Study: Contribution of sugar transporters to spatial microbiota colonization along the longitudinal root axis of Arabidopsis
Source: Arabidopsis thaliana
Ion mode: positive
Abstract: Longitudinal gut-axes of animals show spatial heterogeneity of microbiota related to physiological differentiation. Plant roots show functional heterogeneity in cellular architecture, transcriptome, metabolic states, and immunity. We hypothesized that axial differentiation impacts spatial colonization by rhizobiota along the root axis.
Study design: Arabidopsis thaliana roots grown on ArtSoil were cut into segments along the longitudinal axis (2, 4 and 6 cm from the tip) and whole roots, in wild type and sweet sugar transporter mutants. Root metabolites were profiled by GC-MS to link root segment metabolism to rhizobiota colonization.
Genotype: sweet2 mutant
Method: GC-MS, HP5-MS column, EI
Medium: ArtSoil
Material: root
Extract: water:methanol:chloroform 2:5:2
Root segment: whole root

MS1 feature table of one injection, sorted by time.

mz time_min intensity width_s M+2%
143.0 12.96 1.8e3 3 -
98.0 12.96 3.2e3 2 -
82.0 12.96 2.7e3 2 -
160.0 12.96 8.6e3 2 -
84.0 12.96 4.8e3 2 -
99.1 12.96 4.5e3 2 -
321.1 12.96 4.3e3 2 15
123.1 12.96 4.2e3 2 -
83.1 12.96 4.0e3 2 -
137.1 12.96 3.7e3 2 -
180.1 12.96 3.2e3 2 -
96.1 12.96 2.8e3 2 -
109.0 12.96 2.3e3 2 -
95.0 12.96 2.1e3 2 -
138.1 12.96 1.9e3 2 -
124.1 12.96 1.6e3 2 -
230.0 12.96 1.6e3 3 -
189.0 12.97 4.9e3 2 -
81.0 12.97 2.5e3 2 -
111.1 12.97 2.3e3 2 -
161.0 12.97 2.1e3 2 -
125.1 12.97 1.9e3 2 -
102.0 12.97 1.8e3 3 -
151.0 12.97 1.7e3 3 -
179.1 12.97 3.7e3 2 -
305.0 12.97 1.7e3 2 -
245.0 12.98 3.1e3 2 -
232.0 12.98 1.9e3 2 -
345.1 12.99 5.4e3 1 14
255.1 12.99 4.5e3 2 -
309.1 12.99 2.2e3 2 -
257.0 12.99 1.8e3 2 -
360.1 12.99 1.8e3 1 -
307.1 13.00 2.4e3 2 -
319.1 13.01 2.1e3 3 -
86.0 13.02 1.0e4 2 -
84.1 13.02 7.2e3 2 -
72.1 13.02 6.5e3 2 -
98.1 13.02 6.5e3 2 -
224.1 13.02 4.7e3 2 17
70.0 13.02 4.7e3 2 -
139.0 13.02 4.7e3 2 -
236.0 13.02 3.5e3 2 22
252.0 13.02 3.5e3 2 15
112.1 13.02 3.0e3 2 -
165.0 13.02 2.0e3 2 -
82.0 13.02 1.9e3 2 -
267.1 13.02 6.0e3 2 15
272.1 13.02 3.7e3 2 -
85.0 13.02 3.7e3 3 -
83.1 13.02 3.0e3 2 -
266.0 13.02 1.7e3 1 -
273.1 13.03 2.6e3 2 23
203.1 13.03 2.1e3 2 -
159.0 13.03 1.8e3 2 -
103.0 13.04 1.3e4 2 -
133.0 13.04 1.0e4 2 -
243.1 13.04 9.1e3 1 -
117.0 13.04 7.8e3 2 26
143.0 13.04 7.2e3 2 30
161.1 13.04 5.6e3 1 25
190.1 13.04 4.4e3 1 -
155.0 13.04 4.4e3 2 -
142.1 13.04 4.3e3 2 -
116.0 13.04 4.1e3 2 -
171.0 13.04 3.8e3 2 -
245.1 13.04 3.2e3 2 -
81.0 13.04 2.9e3 2 -
231.0 13.04 2.6e3 1 -
332.1 13.04 2.3e3 1 -
177.0 13.04 2.3e3 1 -
182.9 13.04 1.6e3 2 -
317.0 13.04 3.2e3 1 -
169.0 13.04 2.0e3 2 -
305.1 13.04 1.9e3 1 -
261.0 13.04 1.8e3 2 -
170.1 13.04 1.6e3 2 -
260.1 13.05 4.1e3 2 -
242.1 13.06 7.3e3 2 -
340.9 13.07 1.6e3 2 29
295.0 13.07 2.9e3 2 -
281.0 13.07 2.9e3 2 -
221.1 13.08 8.2e3 2 18
207.0 13.08 5.2e3 3 13
319.1 13.08 1.9e3 2 -
217.1 13.09 6.7e3 2 -
191.0 13.09 3.8e3 2 -
157.0 13.09 2.5e3 5 -
197.1 13.13 8.2e3 6 -
212.1 13.14 4.4e3 6 -
416.1 13.18 2.8e3 1 28
430.1 13.20 1.9e3 2 22
198.1 13.20 1.6e3 6 -
299.0 13.23 2.3e3 2 -
304.0 13.25 1.9e3 2 -
202.0 13.25 1.8e3 2 -
126.0 13.25 7.4e3 3 -
344.1 13.25 2.6e3 2 -
211.0 13.25 2.3e3 2 -
201.0 13.25 1.8e3 2 -
